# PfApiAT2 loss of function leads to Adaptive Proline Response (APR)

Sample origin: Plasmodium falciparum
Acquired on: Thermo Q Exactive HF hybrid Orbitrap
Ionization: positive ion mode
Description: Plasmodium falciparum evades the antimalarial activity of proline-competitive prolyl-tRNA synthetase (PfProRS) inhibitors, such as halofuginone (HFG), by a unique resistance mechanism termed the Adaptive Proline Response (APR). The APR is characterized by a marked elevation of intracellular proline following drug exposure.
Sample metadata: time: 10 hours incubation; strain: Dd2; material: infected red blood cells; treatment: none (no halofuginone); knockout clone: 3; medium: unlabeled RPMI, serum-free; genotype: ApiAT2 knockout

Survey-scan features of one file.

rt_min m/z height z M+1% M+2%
9.24 163.133 1.5e6 - - -
9.24 102.128 7.5e5 - - -
9.24 214.079 3.3e5 - - -
9.25 375.223 6.4e5 1 21 -
9.27 140.143 3.2e5 - - -
9.28 186.213 4.6e5 - - -
9.28 186.233 2.4e5 - - -
9.29 84.960 1.2e6 - - -
9.29 187.218 2.8e5 1 18 -
9.30 104.107 7.8e5 - - -
9.30 140.143 5.0e5 1 10 -
9.31 72.081 2.4e5 - - -
9.32 292.197 1.5e6 - - -
9.32 116.071 1.5e6 - - -
9.32 131.129 4.6e5 - - -
9.32 450.212 2.6e5 1 29 -
9.32 175.384 2.4e5 - - -
9.32 371.212 3.6e5 - - -
9.33 176.116 1.8e6 1 6 -
9.33 219.082 2.5e5 - - -
9.33 197.101 1.8e6 - - -
9.33 349.230 1.8e6 - - -
9.33 213.075 2.5e5 - - -
9.33 216.096 2.4e5 - - -
9.34 157.108 2.7e5 - - -
9.34 130.097 6.8e5 1 9 -
9.35 350.234 2.6e5 - - -
9.35 177.123 4.8e5 - - -
9.35 214.079 3.7e5 - - -
9.36 186.213 4.9e5 - - -
9.36 276.101 3.5e5 1 20 -
9.36 306.213 3.1e5 - - -
9.36 70.065 2.8e5 - - -
9.36 324.059 2.4e5 - - -
9.36 123.056 1.6e6 - - -
9.37 243.183 3.2e5 - - -
9.38 318.213 4.7e5 - - -
9.39 200.128 5.6e5 - - -
9.39 175.128 5.4e5 - - -
9.39 83.060 4.3e5 - - -
9.40 133.097 9.5e5 - - -
9.40 147.076 4.9e5 - - -
9.40 118.123 2.7e5 - - -
9.40 664.116 2.8e6 1 23 7
9.40 332.561 7.7e5 - - -
9.41 166.084 2.7e5 - - -
9.42 186.214 5.2e5 - - -
9.42 187.218 2.9e5 - - -
9.42 686.097 2.8e5 - - -
9.43 163.133 1.4e6 - - -
9.44 72.081 2.5e6 - - -
9.44 251.096 3.0e5 - - -
9.44 511.761 2.5e5 2 52 -
9.44 70.065 7.1e5 1 6 -
9.45 115.087 1.9e6 1 9 -
9.45 124.087 1.1e6 - - -
9.45 155.079 3.5e5 - - -
9.45 187.218 3.2e5 - - -
9.45 89.107 1.7e6 - - -
9.45 110.071 1.2e6 - - -
9.46 86.096 8.6e5 - - -
9.46 160.023 3.3e5 - - -
9.47 157.080 7.9e5 - - -
9.47 84.960 9.0e5 - - -
9.47 103.123 5.3e5 - - -
9.48 70.065 4.6e5 - - -
9.48 130.086 9.5e5 - - -
9.48 102.128 7.0e5 - - -
9.49 167.013 1.3e6 - - -
9.49 124.087 1.0e6 - - -
9.49 186.213 5.1e5 - - -
9.49 143.997 6.6e5 - - -
9.50 103.123 1.0e6 1 7 -
9.51 86.096 2.0e6 - - -
9.51 167.013 1.2e6 - - -
9.51 115.087 6.2e5 - - -
9.51 227.114 1.4e6 - - -
9.51 171.185 4.2e5 1 17 -
9.52 86.096 2.2e6 1 6 -
9.52 70.065 3.1e5 - - -
9.52 187.218 2.8e5 - - -
9.52 215.089 2.7e5 - - -
9.54 417.197 7.8e5 1 20 -
9.55 186.215 4.1e5 - - -
9.55 194.033 3.0e5 - - -
9.55 73.084 1.9e6 - - -
9.55 178.059 1.3e6 - - -
9.55 110.071 1.2e6 1 7 -
9.55 145.133 3.8e5 - - -
9.55 310.169 3.5e5 - - -
9.56 84.081 1.1e6 - - -
9.56 129.102 7.7e5 1 12 -
9.56 255.145 4.6e5 1 18 -
9.56 169.095 1.5e6 1 6 -
9.56 148.116 2.0e6 1 7 -
9.56 191.077 4.6e5 - - -
9.56 231.065 2.8e5 - - -
9.57 331.147 1.1e6 1 13 -
9.58 309.165 2.8e6 - - -
9.58 347.121 3.3e5 1 14 -
